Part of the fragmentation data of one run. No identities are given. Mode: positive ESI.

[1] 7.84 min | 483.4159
mass/charge: 125.0958, 141.1152, 159.1218, 171.0982, 189.1108, 191.1282, 227.1268, 239.2335, 435.3645, 445.3140, 463.3352, 480.3626, 480.3986, 481.3608
rel_int: 30, 18, 17, 56, 37, 18, 67, 22, 23, 17, 17, 21, 17, 100

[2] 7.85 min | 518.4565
mass/charge: 125.0968, 130.8428, 165.1267, 227.1276, 228.1298, 245.1371, 246.1376, 313.2713, 314.2749, 481.3563, 481.4352, 483.3680, 484.3750, 515.3440
rel_int: 10, 7, 6, 61, 13, 25, 12, 38, 11, 8, 6, 100, 29, 8

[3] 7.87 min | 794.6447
mass/charge: 131.0772, 197.1182, 237.1536, 295.2358, 308.2246, 337.0986, 365.1396, 473.5385, 480.3166, 481.3650, 790.6117, 791.4940, 791.5478, 794.6440
rel_int: 28, 25, 24, 26, 24, 32, 26, 27, 26, 25, 100, 37, 30, 54

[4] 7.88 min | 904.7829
mass/charge: 115.1101, 117.0915, 173.1549, 175.1283, 201.1699, 231.1976, 289.2369, 342.9083, 405.3207, 411.3646, 449.3293, 496.3565, 886.9230, 888.6744
rel_int: 26, 26, 72, 17, 17, 100, 56, 19, 26, 22, 18, 21, 17, 17

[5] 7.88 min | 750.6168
mass/charge: 131.0886, 201.1586, 231.1870, 241.2003, 301.2172, 337.1072, 483.3807, 705.5532, 729.5616, 745.5842, 746.5851, 747.5933, 748.4931, 748.5792
rel_int: 17, 16, 22, 17, 30, 76, 23, 17, 19, 17, 49, 100, 20, 20

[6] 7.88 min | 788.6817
mass/charge: 133.0801, 177.1113, 184.0677, 289.1487, 317.2506, 331.2020, 412.0504, 426.2732, 449.3229, 450.3132, 685.3661, 771.5800, 773.6077, 785.5712
rel_int: 14, 24, 14, 14, 14, 17, 14, 16, 100, 20, 14, 25, 18, 15

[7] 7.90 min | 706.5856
mass/charge: 161.1120, 337.1066, 357.3355, 365.1358, 366.1378, 367.1367, 445.2738, 461.2870, 685.5364, 686.5471, 687.4550, 702.5600, 703.4368, 703.5687
rel_int: 6, 8, 6, 100, 32, 10, 7, 7, 12, 10, 6, 50, 8, 23

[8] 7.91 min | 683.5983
mass/charge: 131.0681, 133.0847, 177.1120, 265.1638, 309.1861, 314.3178, 337.1043, 338.1046, 353.2116, 357.3414, 365.1353, 366.1370, 371.2320, 664.4517
rel_int: 36, 94, 31, 50, 49, 32, 100, 42, 32, 40, 38, 86, 27, 27

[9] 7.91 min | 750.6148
mass/charge: 125.1010, 173.1516, 199.0800, 295.2255, 299.2396, 337.1022, 365.1312, 401.2050, 524.2849, 729.5627, 740.6950, 746.6068, 747.4866, 747.5974
rel_int: 20, 41, 18, 34, 19, 100, 24, 19, 20, 31, 20, 25, 29, 27

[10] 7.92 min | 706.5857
mass/charge: 105.0714, 190.1187, 222.1323, 299.0641, 365.1347, 366.1397, 367.1412, 377.3342, 685.5294, 686.5500, 701.5079, 702.5602, 703.4505, 703.5616
rel_int: 7, 6, 6, 6, 100, 21, 8, 7, 7, 11, 6, 12, 7, 10

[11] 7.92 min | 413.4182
mass/charge: 105.0720, 117.0689, 129.0719, 145.0996, 151.1261, 159.1153, 161.1321, 201.1630, 213.1644, 285.2567, 395.3678, 396.3711, 411.3073, 411.3607
rel_int: 11, 5, 8, 6, 4, 6, 5, 6, 8, 4, 25, 12, 9, 100

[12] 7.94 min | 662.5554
mass/charge: 117.0872, 125.0630, 175.1338, 186.1263, 253.1281, 273.2296, 304.2963, 337.1078, 365.2456, 580.4606, 641.5185, 658.5361, 659.5346, 660.5262
rel_int: 21, 21, 25, 23, 23, 21, 21, 73, 33, 28, 27, 91, 100, 30

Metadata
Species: Homo sapiens
Instrument: maXis
Sample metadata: material: skin swab
Project: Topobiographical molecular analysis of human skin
